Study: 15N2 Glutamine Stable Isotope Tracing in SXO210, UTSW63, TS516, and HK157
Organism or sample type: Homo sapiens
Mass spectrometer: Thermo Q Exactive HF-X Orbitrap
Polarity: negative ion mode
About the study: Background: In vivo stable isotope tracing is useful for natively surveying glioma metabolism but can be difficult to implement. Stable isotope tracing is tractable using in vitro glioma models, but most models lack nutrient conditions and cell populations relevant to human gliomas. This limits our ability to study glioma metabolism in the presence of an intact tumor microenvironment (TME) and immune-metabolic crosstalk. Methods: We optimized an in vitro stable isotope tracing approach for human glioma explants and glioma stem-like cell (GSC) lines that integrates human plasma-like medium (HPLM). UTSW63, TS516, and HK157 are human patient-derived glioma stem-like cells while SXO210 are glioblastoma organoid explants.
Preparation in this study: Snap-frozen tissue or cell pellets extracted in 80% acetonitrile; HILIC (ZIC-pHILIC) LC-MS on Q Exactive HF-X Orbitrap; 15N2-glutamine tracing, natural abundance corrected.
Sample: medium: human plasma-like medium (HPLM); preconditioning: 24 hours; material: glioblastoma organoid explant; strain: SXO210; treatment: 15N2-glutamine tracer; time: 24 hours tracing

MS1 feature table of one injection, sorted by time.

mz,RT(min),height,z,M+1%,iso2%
171.832,3.92,9.7e4,-,-,-
273.076,3.92,4.9e4,-,-,-
343.212,3.94,3.0e5,-,-,-
441.224,3.94,8.1e4,-,-,-
250.124,3.94,7.3e4,-,-,-
360.239,3.96,2.4e5,1,23,-
205.160,3.96,4.3e4,-,-,-
261.134,3.98,6.1e5,1,14,-
167.836,3.98,3.7e5,-,-,-
169.834,3.98,3.3e5,-,-,-
171.832,3.98,1.5e5,-,-,-
79.957,3.98,1.2e5,-,-,-
244.982,3.98,8.3e4,-,-,-
174.056,3.98,6.3e4,-,-,-
424.307,3.98,5.7e4,-,-,-
332.854,3.98,4.9e4,-,-,-
277.083,4.00,3.5e5,1,14,-
106.041,4.00,2.6e5,-,-,-
339.166,4.00,9.2e4,-,-,-
148.906,4.02,4.0e5,-,-,-
229.039,4.02,6.2e4,-,-,-
242.221,4.02,4.4e4,-,-,-
210.992,4.02,4.1e4,-,-,-
224.165,4.04,2.1e5,-,-,-
178.880,4.04,7.1e4,-,-,-
124.004,4.04,5.6e4,-,-,-
196.065,4.06,1.8e5,-,-,-
180.878,4.06,4.1e4,-,-,-
337.133,4.08,4.6e5,1,17,-
329.197,4.08,1.1e5,-,-,-
147.030,4.08,7.7e4,-,-,-
101.080,4.08,6.1e4,-,-,-
257.600,4.08,5.6e4,-,-,-
129.030,4.08,5.3e4,-,-,-
127.020,4.08,4.6e4,-,-,-
405.202,4.08,4.6e4,-,-,-
126.056,4.08,4.4e4,-,-,-
359.171,4.10,1.0e5,-,-,-
200.129,4.10,9.3e4,-,-,-
119.037,4.10,8.2e4,-,-,-
147.066,4.10,4.5e4,-,-,-
159.102,4.12,3.6e5,-,-,-
94.964,4.12,1.0e5,-,-,-
192.066,4.12,9.9e4,-,-,-
325.202,4.12,5.9e4,-,-,-
468.213,4.12,5.1e4,-,-,-
192.103,4.12,4.1e4,-,-,-
431.228,4.14,3.7e5,1,21,-
158.082,4.14,1.6e5,-,-,-
121.005,4.14,5.7e4,-,-,-
212.979,4.14,4.7e4,-,-,-
314.887,4.14,4.2e4,-,-,-
180.989,4.16,3.9e4,-,-,-
116.072,4.18,4.1e4,-,-,-
295.140,4.19,9.3e4,-,-,-
292.891,4.19,6.9e4,-,-,-
215.110,4.19,6.6e4,-,-,-
310.902,4.19,6.3e4,-,-,-
111.045,4.19,4.9e4,-,-,-
280.903,4.19,4.5e4,-,-,-
147.030,4.21,7.4e4,-,-,-
124.003,4.21,5.8e4,-,-,-
196.043,4.21,4.9e4,-,-,-
241.119,4.21,4.6e4,-,-,-
164.895,4.21,4.2e4,-,-,-
151.040,4.23,5.2e4,-,-,-
169.017,4.23,4.6e4,-,-,-
83.025,4.25,5.3e5,-,-,-
271.191,4.25,5.3e4,-,-,-
242.873,4.25,4.6e4,-,-,-
232.924,4.27,2.7e5,-,-,-
190.054,4.27,8.3e4,-,-,-
106.041,4.29,5.2e5,-,-,-
141.019,4.29,5.9e4,-,-,-
124.051,4.29,5.5e4,-,-,-
209.045,4.29,5.1e4,-,-,-
132.057,4.29,5.0e4,-,-,-
84.009,4.29,4.8e4,-,-,-
93.009,4.29,4.5e4,-,-,-
91.030,4.31,5.7e4,-,-,-
166.051,4.31,4.2e4,-,-,-
80.965,4.35,1.5e5,-,-,-
146.966,4.35,6.0e4,-,-,-
147.030,4.37,1.0e5,-,-,-
156.912,4.37,5.1e4,-,-,-
211.097,4.39,1.4e5,-,-,-
124.004,4.39,5.7e4,-,-,-
178.051,4.39,4.4e4,-,-,-
213.149,4.39,3.9e4,-,-,-
137.940,4.41,5.9e5,-,-,-
94.998,4.41,1.1e5,-,-,-
119.059,4.41,5.5e4,-,-,-
101.080,4.41,4.9e4,-,-,-
240.969,4.41,4.6e4,-,-,-
174.828,4.41,4.5e4,-,-,-
239.871,4.41,4.2e4,-,-,-
146.046,4.45,1.5e5,-,-,-
297.101,4.45,9.6e4,-,-,-
147.066,4.45,5.1e4,-,-,-
115.015,4.45,3.9e4,-,-,-
87.046,4.47,9.6e4,-,-,-
144.045,4.47,4.5e4,-,-,-
376.209,4.47,4.2e4,-,-,-
171.832,4.47,4.1e4,-,-,-
315.181,4.49,3.1e5,-,-,-
247.118,4.49,1.7e5,-,-,-
141.019,4.49,6.5e4,-,-,-
166.014,4.49,6.5e4,-,-,-
119.010,4.49,6.5e4,-,-,-
101.042,4.49,6.0e4,-,-,-
489.245,4.49,4.9e4,-,-,-
139.040,4.49,4.7e4,-,-,-
184.109,4.49,3.8e4,-,-,-
88.048,4.51,6.2e4,-,-,-
280.957,4.51,4.5e4,-,-,-
74.033,4.51,4.3e4,-,-,-
151.007,4.52,4.7e4,-,-,-
198.962,4.52,3.9e4,-,-,-
165.058,4.54,1.3e5,-,-,-
316.184,4.54,5.4e4,-,-,-
170.101,4.56,6.3e4,-,-,-
136.991,4.58,2.9e5,-,-,-
417.213,4.58,1.4e5,1,22,-
89.026,4.58,3.9e4,-,-,-
286.954,4.58,3.8e4,-,-,-
196.065,4.60,1.4e5,-,-,-
458.203,4.60,1.2e5,-,-,-
309.101,4.60,7.8e4,-,-,-
178.072,4.60,4.5e4,-,-,-
228.598,4.60,4.4e4,-,-,-
251.113,4.62,6.1e4,-,-,-
171.832,4.62,4.8e4,-,-,-
157.014,4.62,4.8e4,-,-,-
227.165,4.62,4.2e4,-,-,-
116.043,4.62,3.8e4,-,-,-
356.898,4.64,4.6e4,-,-,-
442.993,4.64,4.0e4,-,-,-
147.030,4.66,1.0e5,-,-,-
165.022,4.66,7.7e4,-,-,-
112.040,4.66,7.4e4,-,-,-
250.145,4.66,4.6e4,-,-,-
199.007,4.66,3.9e4,-,-,-
79.957,4.68,1.0e5,-,-,-
314.161,4.68,9.2e4,-,-,-
203.869,4.68,6.0e4,-,-,-
205.867,4.68,5.7e4,-,-,-
212.093,4.68,4.9e4,-,-,-
196.065,4.70,1.6e5,-,-,-
133.066,4.70,4.0e4,-,-,-
116.934,4.72,6.0e5,-,-,-
85.029,4.72,3.0e5,-,-,-
154.014,4.72,5.9e4,-,-,-
186.113,4.74,5.9e5,1,10,-
112.051,4.74,2.9e5,-,-,-
232.924,4.74,1.8e5,-,-,-
72.009,4.74,8.3e4,-,-,-
292.891,4.74,5.3e4,-,-,-
174.828,4.74,5.1e4,-,-,-
145.050,4.76,1.9e5,-,-,-
147.030,4.76,9.2e4,-,-,-
145.014,4.76,6.8e4,-,-,-
84.009,4.78,4.7e4,-,-,-
140.071,4.78,4.1e4,-,-,-
236.870,4.78,3.9e4,-,-,-
148.061,4.80,3.1e5,-,-,-
234.872,4.80,6.1e4,-,-,-
257.176,4.80,5.9e4,-,-,-
84.951,4.81,1.9e5,-,-,-
79.957,4.81,1.1e5,-,-,-
158.988,4.81,6.0e4,-,-,-
93.009,4.81,5.5e4,-,-,-
124.051,4.81,4.8e4,-,-,-
93.046,4.83,1.8e5,-,-,-
196.065,4.83,1.7e5,-,-,-
151.061,4.83,1.5e5,-,-,-
145.087,4.83,8.5e4,-,-,-
136.040,4.83,5.2e4,-,-,-
300.659,4.83,5.1e4,-,-,-
120.066,4.83,4.2e4,-,-,-
184.109,4.85,4.5e4,-,-,-
78.959,4.85,3.9e4,-,-,-
147.030,4.87,1.2e5,-,-,-
112.971,4.87,8.5e4,-,-,-
302.928,4.87,5.4e4,-,-,-
325.165,4.87,4.9e4,-,-,-
91.030,4.89,1.0e5,-,-,-
132.057,4.89,9.9e4,-,-,-
94.964,4.89,9.3e4,-,-,-
125.035,4.89,5.0e4,-,-,-
378.880,4.89,4.2e4,-,-,-
227.104,4.91,5.5e4,-,-,-
300.157,4.95,1.4e5,-,-,-
164.980,4.95,7.1e4,-,-,-
237.871,4.95,6.6e4,-,-,-
601.323,4.97,3.1e5,1,29,-
165.058,4.97,1.4e5,-,-,-
165.022,4.97,1.1e5,-,-,-
244.905,4.97,7.3e4,-,-,-
301.165,4.97,6.7e4,-,-,-
165.015,4.97,5.3e4,-,-,-
88.988,4.99,5.6e4,-,-,-
116.934,5.01,6.4e5,-,-,-
309.101,5.01,3.1e5,-,-,-
147.030,5.01,1.0e5,-,-,-
403.197,5.01,8.2e4,-,-,-
205.160,5.01,4.6e4,-,-,-
243.062,5.03,1.9e5,-,-,-
238.870,5.03,6.7e4,-,-,-
119.046,5.03,4.6e4,-,-,-
152.072,5.03,4.3e4,-,-,-
136.863,5.05,5.4e4,-,-,-
165.059,5.07,1.1e5,-,-,-
115.015,5.07,8.1e4,-,-,-
144.066,5.07,7.5e4,-,-,-
203.056,5.07,4.7e4,-,-,-
187.061,5.09,5.3e4,-,-,-
297.171,5.11,5.7e4,-,-,-
232.924,5.12,3.2e5,-,-,-
232.979,5.12,2.0e5,-,-,-
200.002,5.12,9.2e4,-,-,-
225.288,5.12,9.1e4,-,-,-
97.041,5.12,8.1e4,-,-,-
208.934,5.12,7.9e4,-,-,-
174.955,5.12,7.3e4,-,-,-
165.015,5.12,5.9e4,-,-,-
254.961,5.12,5.0e4,-,-,-
122.072,5.12,4.5e4,-,-,-
107.025,5.12,4.1e4,-,-,-
210.931,5.12,4.0e4,-,-,-
127.051,5.12,4.0e4,-,-,-
456.857,5.12,3.9e4,-,-,-
77.970,5.12,3.8e4,-,-,-
92.025,5.14,7.4e4,-,-,-
155.037,5.14,4.2e4,-,-,-
217.034,5.14,4.0e4,-,-,-
157.013,5.16,7.8e4,-,-,-
260.880,5.16,7.6e4,-,-,-
141.019,5.16,6.0e4,-,-,-
233.103,5.16,4.9e4,-,-,-
293.150,5.16,4.6e4,-,-,-
232.924,5.20,1.8e5,-,-,-
587.307,5.20,1.5e5,1,33,-
94.983,5.20,5.2e4,-,-,-
244.985,5.20,5.2e4,-,-,-
207.087,5.20,4.4e4,-,-,-
166.993,5.20,4.1e4,-,-,-
103.040,5.22,1.6e5,-,-,-
164.980,5.22,7.7e4,-,-,-
97.029,5.22,6.7e4,-,-,-
362.906,5.22,5.5e4,-,-,-
180.952,5.24,9.9e4,-,-,-
340.924,5.24,9.5e4,-,-,-
290.161,5.26,4.3e4,-,-,-
400.198,5.28,9.0e4,-,-,-
179.014,5.28,5.4e4,-,-,-
87.020,5.28,4.7e4,-,-,-
165.024,5.28,4.0e4,-,-,-
300.883,5.28,3.9e4,-,-,-
345.155,5.30,4.5e5,1,15,-
225.288,5.30,9.7e4,-,-,-
165.015,5.30,6.0e4,-,-,-
451.306,5.30,3.8e4,-,-,-
248.057,5.32,1.7e5,-,-,-
139.015,5.32,4.8e4,-,-,-
165.022,5.34,1.1e5,-,-,-
243.160,5.36,1.4e5,-,-,-
573.291,5.36,8.5e4,-,-,-
191.056,5.36,8.5e4,-,-,-
178.934,5.38,4.2e4,-,-,-
83.025,5.40,5.7e5,-,-,-
196.065,5.40,1.8e5,-,-,-
99.020,5.40,1.1e5,-,-,-
134.036,5.40,9.5e4,-,-,-
124.004,5.40,8.4e4,-,-,-
82.030,5.40,8.2e4,-,-,-
118.041,5.40,7.8e4,-,-,-
124.051,5.40,6.9e4,-,-,-
270.942,5.40,6.6e4,-,-,-
94.982,5.40,5.9e4,-,-,-
105.046,5.40,5.1e4,-,-,-
120.057,5.40,5.1e4,-,-,-
389.181,5.40,4.3e4,-,-,-
147.030,5.43,1.1e5,-,-,-
79.957,5.43,9.5e4,-,-,-
172.098,5.43,8.6e4,-,-,-
164.981,5.43,6.7e4,-,-,-
326.909,5.45,5.6e4,-,-,-
198.962,5.45,5.0e4,-,-,-
280.957,5.45,5.0e4,-,-,-
106.041,5.47,6.3e5,-,-,-
121.031,5.47,4.6e5,-,-,-
225.288,5.47,9.5e4,-,-,-
100.040,5.47,5.6e4,-,-,-
479.301,5.47,4.6e4,-,-,-
83.025,5.49,4.1e5,-,-,-
125.035,5.49,5.4e4,-,-,-
154.966,5.49,3.9e4,-,-,-
157.014,5.51,4.0e4,-,-,-
168.033,5.53,4.2e4,-,-,-
108.045,5.53,3.8e4,-,-,-
172.830,5.55,3.0e5,1,10,24
207.051,5.55,2.5e5,-,-,-
147.030,5.55,9.3e4,-,-,-
287.150,5.55,7.1e4,-,-,-
369.995,5.55,5.1e4,-,-,-
354.021,5.55,3.9e4,-,-,-
137.996,5.57,1.2e5,-,-,-
132.057,5.57,9.3e4,-,-,-
187.061,5.57,9.0e4,-,-,-
105.019,5.57,8.0e4,-,-,-
107.036,5.57,5.5e4,-,-,-
113.036,5.57,4.7e4,-,-,-
110.036,5.57,4.4e4,-,-,-
148.051,5.57,3.9e4,-,-,-
107.025,5.57,3.9e4,-,-,-
292.891,5.57,3.9e4,-,-,-
196.065,5.59,1.7e5,-,-,-
158.970,5.59,1.5e5,-,-,-
79.957,5.59,7.7e4,-,-,-
170.833,5.61,5.7e5,1,9,17
264.031,5.61,6.1e4,-,-,-
283.155,5.61,5.4e4,-,-,-
121.031,5.63,4.1e5,-,-,-
168.836,5.63,4.1e5,-,-,-
174.829,5.63,1.0e5,-,-,-
165.041,5.63,1.0e5,-,-,-
165.059,5.63,7.9e4,-,-,-
256.155,5.63,4.2e4,-,-,-
236.861,5.63,4.2e4,-,-,-
164.071,5.65,5.2e5,1,11,4
220.944,5.65,2.6e5,-,-,-
118.969,5.65,7.0e4,-,-,-
131.071,5.65,5.8e4,-,-,-
288.050,5.65,4.5e4,-,-,-
302.890,5.67,1.2e5,-,-,-
246.074,5.67,5.7e4,-,-,-
147.030,5.71,1.2e5,-,-,-
176.826,5.71,4.8e4,-,-,-
89.026,5.71,4.5e4,-,-,-
156.030,5.72,5.1e4,-,-,-
94.964,5.72,4.1e4,-,-,-
286.916,5.74,1.4e5,-,-,-
176.093,5.74,6.3e4,-,-,-
129.019,5.76,1.8e5,-,-,-
176.056,5.76,9.0e4,-,-,-
79.957,5.76,6.9e4,-,-,-
342.883,5.76,5.6e4,-,-,-
114.980,5.78,7.8e4,-,-,-
188.056,5.80,1.5e5,-,-,-
219.087,5.80,1.2e5,-,-,-
384.893,5.80,9.1e4,-,-,-
212.090,5.80,7.8e4,-,-,-
196.983,5.82,8.7e4,-,-,-
368.919,5.82,8.4e4,-,-,-
124.004,5.82,7.1e4,-,-,-
101.042,5.82,5.2e4,-,-,-
101.026,5.82,5.0e4,-,-,-
139.051,5.82,4.3e4,-,-,-
267.073,5.84,5.6e5,1,12,-
204.970,5.84,1.9e5,-,-,-
141.012,5.84,5.3e4,-,-,-
400.867,5.84,5.2e4,-,-,-
240.964,5.84,5.1e4,-,-,-
196.065,5.86,1.4e5,-,-,-
126.905,5.86,7.4e4,-,-,-
318.864,5.86,6.1e4,-,-,-
139.003,5.88,4.9e4,-,-,-
218.103,5.90,7.2e4,-,-,-
450.922,5.90,4.0e4,-,-,-
141.048,5.92,1.3e5,-,-,-
103.957,5.92,9.0e4,-,-,-
121.944,5.92,5.1e4,-,-,-
141.019,5.94,1.8e5,-,-,-
141.013,5.94,7.2e4,-,-,-
146.998,5.94,5.9e4,-,-,-
331.959,5.94,5.7e4,-,-,-
105.955,5.94,4.9e4,-,-,-
410.987,5.94,4.5e4,-,-,-
144.045,5.94,3.9e4,-,-,-
321.896,5.96,6.1e4,-,-,-
199.849,5.97,2.5e5,1,17,73
125.899,5.97,2.5e5,-,-,-
140.986,5.97,1.3e5,-,-,-
229.144,5.97,6.8e4,-,-,-
146.961,5.97,6.4e4,-,-,-
177.967,5.97,4.2e4,-,-,-
203.869,5.97,4.1e4,-,-,-
224.871,5.99,2.2e5,-,-,-
273.076,5.99,8.7e4,-,-,-
124.004,5.99,8.4e4,-,-,-
347.933,5.99,7.2e4,-,-,-
251.032,5.99,6.8e4,-,-,-
123.989,5.99,6.2e4,-,-,-
209.949,5.99,6.1e4,-,-,-
87.010,5.99,5.6e4,-,-,-
130.992,5.99,5.3e4,-,-,-
262.976,5.99,5.2e4,-,-,-
203.845,5.99,4.2e4,-,-,-
300.489,5.99,4.0e4,-,-,-
162.940,6.01,6.1e5,-,-,-
